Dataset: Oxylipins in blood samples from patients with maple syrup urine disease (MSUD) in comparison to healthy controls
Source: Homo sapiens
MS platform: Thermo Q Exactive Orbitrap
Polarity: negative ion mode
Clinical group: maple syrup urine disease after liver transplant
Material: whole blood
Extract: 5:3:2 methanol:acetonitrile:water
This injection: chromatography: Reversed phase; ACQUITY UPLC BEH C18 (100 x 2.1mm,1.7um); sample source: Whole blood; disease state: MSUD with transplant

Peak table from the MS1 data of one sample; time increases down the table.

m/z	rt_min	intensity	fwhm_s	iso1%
708.408	5.51	1.2e5	6	34
738.420	5.51	8.5e4	7	41
750.437	5.51	8.4e4	3	49
682.411	5.51	5.9e4	2	42
744.446	5.51	3.8e4	14	-
713.352	5.51	2.2e5	3	38
295.228	5.51	1.8e5	4	22
395.247	5.51	1.2e5	3	-
616.285	5.51	7.2e4	3	-
457.318	5.53	6.4e4	6	-
345.265	5.53	3.9e4	12	-
610.336	5.53	1.6e5	3	33
764.436	5.53	4.6e4	6	-
646.410	5.54	2.4e5	3	35
393.241	5.54	9.9e4	4	-
718.430	5.54	7.2e4	8	-
596.321	5.54	6.7e4	3	-
736.405	5.54	6.5e4	10	38
634.409	5.54	6.3e4	4	-
592.362	5.54	5.3e4	10	-
688.345	5.54	5.1e4	4	-
375.275	5.54	4.4e4	3	-
642.325	5.54	4.3e4	10	-
786.421	5.54	4.1e4	7	-
443.317	5.54	3.7e4	6	-
211.133	5.56	4.6e4	3	-
506.325	5.57	3.9e5	3	25
371.221	5.57	3.9e5	2	23
638.367	5.57	1.8e5	3	30
644.394	5.57	1.5e5	4	38
660.352	5.57	1.0e5	3	-
656.341	5.57	1.0e5	13	41
489.278	5.57	9.4e4	3	30
606.342	5.57	9.3e4	4	-
662.404	5.57	8.5e4	4	51
439.273	5.57	8.3e4	3	-
660.388	5.57	7.6e4	3	-
630.303	5.57	7.4e4	3	-
349.239	5.57	6.7e4	3	-
176.858	5.57	5.8e4	11	-
